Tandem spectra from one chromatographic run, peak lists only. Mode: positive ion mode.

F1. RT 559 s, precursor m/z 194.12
```
57.9090 (4)
134.9640 (15)
151.9094 (7)
152.8763 (100)
166.0593 (4)
170.9240 (4)
176.1309 (3)
177.0253 (4)
194.1223 (10)
```

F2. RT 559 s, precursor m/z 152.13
```
62.9465 (3)
70.0104 (11)
89.0294 (4)
89.9881 (16)
105.0291 (4)
105.8682 (6)
106.9847 (33)
110.0307 (51)
112.0487 (5)
113.9575 (5)
124.1574 (9)
130.9410 (38)
134.0033 (57)
134.9569 (100)
142.0292 (6)
```

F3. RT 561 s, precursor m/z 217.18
```
72.9525 (17)
80.9633 (5)
96.9429 (15)
111.0575 (9)
127.1640 (19)
135.0007 (5)
142.0786 (4)
145.0760 (35)
147.1783 (7)
155.0080 (54)
157.0915 (12)
170.9875 (27)
172.1078 (27)
173.0857 (88)
174.8813 (22)
197.2054 (3)
199.1205 (100)
200.1051 (20)
205.0398 (33)
```

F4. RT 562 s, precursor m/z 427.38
```
128.9606 (22)
146.9974 (20)
269.0132 (100)
287.2034 (21)
300.8038 (4)
366.0891 (3)
370.1747 (9)
373.2466 (3)
408.9505 (3)
```

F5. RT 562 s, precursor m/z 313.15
```
103.0106 (5)
119.9765 (100)
148.9810 (3)
165.9863 (19)
267.0435 (17)
277.0941 (7)
291.2905 (3)
295.1428 (8)
```

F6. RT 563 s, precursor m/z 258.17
```
107.0300 (4)
178.9815 (7)
186.9451 (3)
197.9429 (3)
199.1121 (4)
213.0472 (38)
216.0372 (7)
216.9134 (23)
221.2513 (8)
230.1100 (4)
240.0647 (100)
241.0148 (26)
```

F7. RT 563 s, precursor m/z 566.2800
```
198.9583 (10)
201.1716 (26)
237.1727 (54)
261.0692 (17)
294.1632 (11)
312.2783 (14)
400.7720 (18)
417.2483 (19)
431.0500 (21)
435.3437 (14)
459.0004 (37)
462.2003 (13)
472.3178 (19)
476.9829 (100)
481.2845 (17)
524.5679 (12)
530.1373 (35)
534.2805 (9)
539.6715 (36)
548.2570 (33)
549.4251 (38)
558.1794 (52)
```

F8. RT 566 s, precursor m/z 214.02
```
87.9043 (8)
106.0505 (3)
121.1388 (5)
158.1415 (19)
163.0143 (4)
167.1305 (4)
167.9521 (17)
171.1987 (4)
172.8761 (34)
176.1712 (3)
177.8700 (6)
192.8811 (3)
195.0645 (7)
196.0517 (21)
196.9818 (100)
```

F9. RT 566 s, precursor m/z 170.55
```
71.8855 (13)
88.9131 (100)
149.8284 (8)
152.0138 (7)
153.0535 (7)
```

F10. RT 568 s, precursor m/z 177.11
```
89.0109 (4)
100.8864 (41)
117.0240 (11)
122.9106 (3)
130.9461 (22)
132.9711 (7)
135.9279 (20)
136.9985 (5)
141.0417 (4)
149.0110 (100)
156.1416 (6)
159.1016 (28)
167.9721 (41)
```

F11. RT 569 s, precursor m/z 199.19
```
82.9484 (7)
84.0358 (4)
93.0371 (4)
96.9092 (9)
98.0097 (7)
99.9503 (4)
108.0868 (5)
111.1242 (8)
122.1186 (5)
157.9085 (100)
162.9287 (4)
177.9667 (6)
181.0807 (21)
```

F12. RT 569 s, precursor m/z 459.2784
```
133.0138 (48)
175.1227 (6)
177.0799 (100)
214.2573 (5)
220.8763 (31)
223.1931 (17)
239.2552 (11)
245.0733 (8)
265.0678 (41)
283.0401 (7)
309.1455 (27)
327.1339 (36)
352.9706 (23)
371.1578 (64)
393.2421 (7)
397.2583 (9)
414.7744 (12)
415.3951 (59)
419.0706 (9)
441.1815 (26)
449.7555 (5)
451.0182 (19)
```

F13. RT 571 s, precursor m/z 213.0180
```
88.1017 (14)
95.0219 (9)
97.0409 (5)
131.0496 (7)
135.1780 (13)
153.1999 (10)
163.0416 (5)
166.9865 (100)
170.0426 (6)
171.1781 (12)
171.9771 (32)
177.1196 (27)
194.2442 (20)
195.0376 (84)
195.8227 (4)
```

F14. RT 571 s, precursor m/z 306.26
```
144.9329 (15)
216.2623 (5)
216.9136 (7)
269.8607 (6)
287.9957 (9)
289.0518 (100)
```

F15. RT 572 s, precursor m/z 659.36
```
304.1581 (66)
310.0771 (10)
337.9016 (40)
356.1953 (90)
368.1599 (14)
389.3175 (10)
441.1184 (23)
451.1051 (77)
455.1445 (13)
468.5571 (11)
469.1075 (100)
498.3129 (21)
508.4439 (24)
512.1080 (22)
523.3087 (12)
526.2704 (58)
529.4286 (28)
530.7343 (27)
545.7987 (16)
622.7442 (17)
640.9172 (9)
641.6494 (9)
```

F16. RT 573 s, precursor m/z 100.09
```
56.0000 (5)
56.9745 (32)
57.9816 (75)
73.0246 (12)
82.0000 (5)
83.0798 (100)
```

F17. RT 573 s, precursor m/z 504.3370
```
238.9596 (7)
264.7130 (5)
327.3937 (15)
335.1974 (12)
341.0303 (5)
361.2094 (7)
371.0399 (10)
387.8720 (9)
425.9696 (4)
442.2112 (6)
447.3204 (13)
449.0295 (13)
460.1556 (100)
469.1418 (14)
483.3969 (16)
487.0775 (48)
487.9005 (14)
497.0294 (5)
497.8630 (38)
```

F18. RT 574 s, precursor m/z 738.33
```
361.2140 (12)
371.0507 (8)
425.9504 (4)
455.8639 (5)
502.1695 (73)
508.1891 (7)
552.2171 (8)
560.9337 (9)
562.8939 (6)
569.2043 (3)
584.5003 (3)
607.1983 (5)
626.7183 (11)
630.1498 (100)
631.3376 (7)
678.6631 (3)
691.9904 (4)
716.3932 (8)
720.9766 (16)
729.5643 (8)
```

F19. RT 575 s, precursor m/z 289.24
```
123.9532 (3)
127.1646 (12)
133.1260 (4)
159.0575 (19)
194.8944 (8)
212.8389 (11)
221.0298 (9)
225.0277 (5)
242.9801 (34)
247.8619 (100)
267.9274 (8)
270.9499 (30)
275.1107 (3)
```

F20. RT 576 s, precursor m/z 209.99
```
95.0025 (5)
111.0065 (5)
122.1114 (3)
122.9071 (5)
124.9191 (7)
147.1777 (6)
154.1808 (22)
165.1924 (5)
166.0139 (5)
167.9522 (12)
168.9773 (100)
181.8928 (7)
182.9600 (4)
186.7807 (8)
192.0385 (30)
192.9799 (66)
194.1602 (42)
```

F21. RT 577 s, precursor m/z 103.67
```
59.8963 (100)
85.9660 (7)
```

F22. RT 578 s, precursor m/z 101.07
```
55.0287 (7)
73.0167 (26)
74.0072 (17)
82.9487 (100)
```

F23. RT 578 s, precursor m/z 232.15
```
131.8968 (4)
153.1505 (4)
169.9376 (8)
174.1401 (32)
186.0168 (10)
188.0562 (5)
190.8709 (36)
197.0225 (5)
200.0902 (4)
204.0618 (5)
214.1080 (100)
215.0632 (35)
```

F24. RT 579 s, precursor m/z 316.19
```
134.1312 (12)
150.0461 (87)
160.9608 (29)
173.8885 (15)
189.0871 (17)
199.0267 (14)
201.0049 (28)
213.0748 (33)
217.0669 (13)
229.1622 (49)
231.0432 (62)
253.0752 (16)
269.0630 (100)
270.1944 (25)
273.0051 (17)
274.9862 (21)
280.8819 (29)
286.9668 (20)
288.2250 (58)
294.1113 (18)
298.1452 (45)
299.1252 (29)
```

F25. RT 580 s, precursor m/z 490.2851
```
228.9845 (11)
342.0128 (13)
368.1794 (4)
456.0833 (14)
473.2049 (10)
474.1746 (100)
```

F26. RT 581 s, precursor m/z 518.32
```
252.9967 (5)
270.7498 (6)
295.3092 (9)
309.1106 (4)
347.8212 (7)
367.2133 (4)
369.0388 (4)
387.1339 (6)
419.3227 (3)
455.0679 (11)
461.3586 (12)
461.9487 (5)
462.6864 (11)
473.1023 (100)
473.7167 (21)
474.3706 (8)
481.8303 (6)
482.4041 (9)
483.0940 (9)
495.6722 (6)
500.7548 (22)
501.2765 (3)
```

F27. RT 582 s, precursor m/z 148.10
```
86.0000 (4)
96.9548 (13)
104.0833 (5)
126.9645 (51)
130.0433 (12)
132.0345 (27)
136.0783 (72)
136.9336 (100)
```

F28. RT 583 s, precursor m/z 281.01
```
87.9806 (23)
113.0454 (13)
146.9281 (31)
150.9869 (36)
159.0279 (10)
165.0677 (41)
166.8861 (57)
177.1430 (25)
180.9723 (22)
202.0014 (56)
204.0755 (27)
219.1584 (32)
221.1335 (11)
223.1187 (54)
234.9685 (100)
239.2050 (15)
239.9167 (77)
245.0440 (14)
249.2027 (12)
257.7440 (22)
265.2879 (16)
274.7283 (39)
```

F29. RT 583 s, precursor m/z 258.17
```
107.1308 (20)
145.0343 (4)
188.0520 (18)
200.0446 (6)
213.1936 (100)
215.1448 (25)
215.9879 (20)
217.0678 (57)
221.8682 (64)
229.8407 (21)
231.2558 (10)
235.2901 (8)
238.0858 (14)
239.9970 (19)
241.2682 (49)
```

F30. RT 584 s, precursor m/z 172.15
```
72.0290 (24)
82.9735 (6)
88.0408 (14)
88.9565 (96)
89.9545 (49)
99.0654 (4)
110.0863 (7)
125.8785 (100)
126.9641 (6)
130.0103 (17)
130.9085 (35)
144.1619 (9)
151.1771 (21)
154.1236 (14)
155.0214 (35)
```

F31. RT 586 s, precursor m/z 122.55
```
66.9167 (8)
78.9948 (36)
85.8890 (16)
94.0069 (29)
94.9105 (81)
105.9606 (100)
111.0538 (20)
```

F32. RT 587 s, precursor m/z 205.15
```
100.1284 (5)
109.1117 (6)
118.1461 (29)
131.1248 (7)
132.9167 (3)
152.0752 (11)
158.8630 (27)
160.1702 (91)
161.0393 (9)
163.1566 (47)
163.9968 (41)
168.8895 (33)
177.0494 (18)
184.0038 (51)
187.0676 (100)
188.0573 (44)
```

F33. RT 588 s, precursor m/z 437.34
```
204.1255 (13)
363.2178 (7)
391.0966 (19)
391.9518 (100)
419.0851 (18)
```

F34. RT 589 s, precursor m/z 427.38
```
128.9713 (26)
223.0459 (4)
269.0248 (100)
287.1585 (43)
301.0774 (3)
365.1618 (3)
381.1599 (5)
409.1605 (5)
409.9442 (20)
413.0762 (6)
```

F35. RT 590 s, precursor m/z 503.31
```
176.9846 (95)
219.1182 (39)
221.2375 (93)
223.1882 (38)
240.9522 (15)
257.2975 (21)
265.2823 (37)
267.2639 (26)
283.1336 (48)
287.9919 (31)
304.2163 (22)
309.1024 (44)
353.1934 (54)
397.2986 (40)
409.0802 (14)
415.1665 (58)
459.0257 (100)
461.5495 (51)
467.3224 (30)
468.1675 (24)
484.9800 (98)
485.5828 (13)
```

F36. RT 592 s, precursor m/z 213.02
```
80.8984 (4)
87.9681 (11)
95.0796 (4)
122.8482 (4)
125.0315 (4)
135.0411 (4)
153.0237 (11)
155.9802 (3)
163.1929 (11)
166.8234 (100)
170.1576 (6)
171.9300 (24)
177.1118 (13)
194.2120 (12)
195.0839 (30)
197.1078 (6)
204.2380 (7)
```

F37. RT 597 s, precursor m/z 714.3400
```
280.0515 (19)
333.0828 (16)
340.1448 (15)
367.9674 (35)
424.9480 (12)
435.0807 (29)
500.4326 (30)
507.5188 (15)
512.4131 (19)
537.1509 (13)
548.9183 (16)
554.3132 (11)
564.3870 (73)
565.1647 (15)
582.1238 (62)
582.6473 (13)
611.2618 (22)
620.6314 (34)
621.2676 (100)
639.1743 (61)
695.7203 (14)
696.2946 (75)
```

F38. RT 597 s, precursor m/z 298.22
```
203.9796 (4)
217.9764 (3)
238.1905 (6)
253.1428 (15)
256.2450 (6)
256.8134 (10)
262.2142 (4)
263.2442 (12)
279.8224 (9)
280.3442 (11)
281.0940 (100)
```

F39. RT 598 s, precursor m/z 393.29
```
136.1522 (16)
149.0632 (94)
149.9622 (100)
150.9645 (38)
167.0715 (20)
168.0079 (20)
169.1215 (11)
205.1266 (9)
207.9749 (16)
262.2922 (23)
265.2820 (16)
279.7386 (43)
281.0250 (57)
297.9774 (21)
336.9789 (13)
347.2355 (12)
352.0827 (46)
357.0398 (29)
361.1653 (11)
375.1583 (51)
375.8972 (58)
377.2713 (19)
```

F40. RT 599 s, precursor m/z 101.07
```
58.9336 (100)
83.0638 (61)
```

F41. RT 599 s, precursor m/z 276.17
```
171.1574 (3)
211.8799 (4)
215.9940 (7)
230.9322 (11)
234.8589 (100)
248.0187 (4)
258.1999 (11)
259.0323 (6)
```

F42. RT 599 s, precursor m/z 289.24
```
133.1736 (9)
145.0149 (5)
155.9878 (9)
159.0296 (3)
221.0350 (12)
239.2620 (11)
242.8386 (25)
247.2189 (10)
247.8751 (100)
256.9550 (13)
261.0728 (12)
268.2181 (4)
271.1494 (77)
272.2842 (17)
```

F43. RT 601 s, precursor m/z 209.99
```
110.1141 (3)
125.1449 (5)
127.0914 (10)
128.0036 (4)
135.8357 (5)
138.9863 (6)
149.8664 (8)
151.0776 (14)
154.1117 (32)
157.1004 (10)
162.9746 (12)
168.0413 (6)
168.8660 (100)
171.0792 (8)
173.9483 (20)
175.2230 (6)
183.2089 (8)
192.2239 (25)
193.0752 (55)
194.1671 (27)
195.0417 (15)
```

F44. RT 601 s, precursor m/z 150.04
```
73.0112 (5)
104.0276 (5)
105.0385 (4)
105.8596 (100)
113.8796 (7)
121.9736 (26)
123.0369 (6)
132.0098 (29)
133.0335 (6)
135.1546 (5)
139.9458 (4)
```

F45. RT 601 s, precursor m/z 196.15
```
80.8966 (9)
84.0814 (3)
94.9309 (10)
98.1136 (5)
118.9641 (6)
133.1365 (5)
136.1284 (8)
139.1801 (10)
140.0917 (3)
147.1545 (6)
148.9095 (6)
149.8978 (3)
150.9549 (6)
151.9394 (8)
153.9198 (22)
154.8827 (100)
161.0764 (19)
168.1573 (10)
175.0967 (18)
176.0793 (5)
178.0644 (39)
178.9174 (37)
```

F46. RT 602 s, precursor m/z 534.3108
```
323.1922 (4)
499.4632 (10)
500.2981 (10)
517.1703 (46)
518.1228 (100)
```

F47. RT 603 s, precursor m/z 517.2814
```
163.1190 (7)
171.0438 (7)
186.9482 (13)
191.1161 (19)
200.1377 (9)
235.2068 (42)
282.7818 (14)
309.1676 (18)
315.3767 (10)
323.1574 (100)
329.3041 (43)
337.2372 (41)
346.7460 (46)
353.1201 (15)
389.2466 (18)
415.2074 (96)
427.2287 (50)
471.1288 (99)
473.1164 (49)
481.2730 (35)
499.1863 (89)
499.8380 (44)
```

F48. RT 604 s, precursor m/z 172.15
```
71.9071 (7)
74.0322 (9)
88.9507 (85)
89.8789 (39)
115.9109 (11)
125.8438 (100)
128.0235 (4)
130.0522 (10)
130.9112 (37)
150.8957 (12)
154.0427 (22)
155.0762 (79)
```

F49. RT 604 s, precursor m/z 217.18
```
109.1289 (3)
111.0789 (20)
127.0014 (24)
143.0506 (11)
144.0844 (7)
144.9756 (17)
154.8910 (25)
158.9679 (8)
170.9448 (17)
172.1164 (100)
173.0059 (17)
175.0606 (21)
175.8447 (46)
182.1017 (24)
186.8335 (3)
188.8720 (5)
198.9969 (92)
201.0295 (5)
```

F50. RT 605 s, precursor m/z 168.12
```
125.8744 (51)
126.8779 (100)
139.8834 (9)
149.9796 (20)
151.0026 (59)
```

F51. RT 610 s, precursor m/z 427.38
```
128.9564 (23)
141.1503 (5)
147.0882 (9)
221.2304 (3)
269.0649 (100)
286.9332 (42)
300.9263 (3)
333.0809 (3)
345.3121 (3)
347.0959 (4)
384.1300 (4)
386.2199 (4)
390.8101 (10)
391.9802 (5)
409.1184 (13)
410.3216 (4)
```

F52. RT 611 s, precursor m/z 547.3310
```
175.0923 (18)
177.0336 (55)
221.1913 (100)
265.2144 (62)
283.1285 (17)
309.1673 (40)
327.1040 (20)
327.6537 (15)
353.1233 (21)
371.4172 (14)
415.2121 (54)
415.9488 (13)
459.1758 (34)
485.2009 (12)
488.0188 (14)
490.6680 (10)
503.3937 (87)
515.4854 (14)
519.1031 (45)
525.8228 (41)
529.2497 (16)
538.0086 (27)
```

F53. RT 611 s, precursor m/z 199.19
```
68.9281 (5)
80.9366 (5)
81.9473 (4)
82.9627 (6)
83.9006 (6)
95.0234 (3)
95.9659 (5)
97.0750 (6)
97.9974 (9)
100.0423 (3)
107.0237 (4)
111.0402 (12)
111.9894 (3)
122.0743 (9)
143.0542 (4)
157.0087 (3)
157.8405 (100)
162.9789 (5)
178.0925 (7)
181.0145 (23)
189.9711 (7)
```

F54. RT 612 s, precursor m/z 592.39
```
176.9701 (8)
219.0975 (11)
220.7889 (4)
265.2057 (3)
308.9944 (13)
370.7351 (12)
415.2044 (4)
459.4349 (13)
476.4064 (4)
529.1824 (7)
546.6462 (15)
547.2275 (100)
574.1652 (10)
574.9547 (5)
```

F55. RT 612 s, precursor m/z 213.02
```
152.1136 (3)
166.8727 (13)
170.0193 (100)
171.1142 (19)
195.0141 (6)
```

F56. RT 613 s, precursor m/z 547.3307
```
177.1439 (4)
221.0250 (4)
221.9800 (5)
279.1156 (12)
323.2816 (20)
380.1624 (4)
397.9369 (10)
429.2069 (5)
433.8018 (6)
450.5048 (4)
459.4338 (10)
473.1486 (4)
485.1764 (15)
498.5202 (4)
503.3437 (15)
504.6867 (11)
513.3628 (12)
529.3539 (8)
530.1248 (14)
531.0740 (100)
539.4940 (7)
```

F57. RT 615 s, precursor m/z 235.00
```
128.9031 (11)
163.0520 (4)
178.9994 (99)
189.1957 (8)
193.8893 (100)
206.9447 (11)
212.0575 (20)
217.0186 (11)
217.9995 (20)
```

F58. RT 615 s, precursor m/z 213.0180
```
81.0342 (5)
88.0098 (4)
92.9660 (3)
154.0471 (6)
158.0022 (12)
161.0699 (6)
167.0102 (4)
168.1272 (7)
170.0584 (6)
171.0884 (100)
172.1023 (8)
172.9261 (14)
194.9344 (6)
196.1421 (39)
```

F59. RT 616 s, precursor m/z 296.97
```
120.0433 (7)
133.1167 (5)
185.2243 (13)
189.8653 (3)
208.1777 (3)
208.9042 (16)
213.9608 (3)
234.2570 (5)
237.1990 (6)
251.1040 (64)
253.8842 (14)
254.8951 (7)
255.8911 (93)
260.9882 (40)
278.1769 (17)
279.0845 (100)
280.1863 (8)
281.2900 (6)
282.1983 (7)
288.1332 (10)
```

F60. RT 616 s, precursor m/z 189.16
```
68.9793 (3)
76.9714 (3)
107.0992 (3)
114.9946 (10)
129.0366 (9)
143.9247 (3)
147.9588 (100)
165.9951 (13)
168.0746 (48)
171.0476 (41)
172.1752 (12)
176.9220 (25)
177.9617 (5)
```

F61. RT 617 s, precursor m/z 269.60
```
97.1006 (8)
137.0178 (14)
161.0538 (7)
172.2192 (3)
183.8895 (28)
193.2090 (4)
194.1206 (4)
195.1890 (10)
207.0253 (11)
210.0537 (7)
211.0693 (12)
212.9805 (7)
224.1415 (9)
228.0451 (26)
229.0266 (25)
233.0993 (29)
233.7981 (23)
238.9627 (3)
241.9565 (6)
250.9701 (100)
253.0285 (13)
254.1926 (3)
```

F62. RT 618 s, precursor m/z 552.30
```
182.0014 (12)
267.1286 (5)
304.1837 (22)
337.2173 (28)
411.2039 (5)
421.2646 (15)
428.6672 (39)
442.7876 (10)
480.8896 (20)
481.4162 (14)
486.3261 (16)
492.9544 (12)
495.2490 (7)
498.7839 (4)
499.4099 (100)
516.7638 (56)
521.2205 (15)
533.9879 (48)
534.9031 (23)
542.5751 (14)
543.2762 (52)
```

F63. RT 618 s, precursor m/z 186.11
```
127.1189 (4)
130.1120 (4)
144.8327 (24)
153.9934 (8)
167.9161 (15)
168.9781 (100)
```

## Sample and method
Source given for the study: sea water
Instrument: TSQ Vantage (Thermo Scientific)
Setting: coastal bay, surface water
Method: reverse phase LC, TSQ Vantage SRM, ESI
Material: surface seawater
Study: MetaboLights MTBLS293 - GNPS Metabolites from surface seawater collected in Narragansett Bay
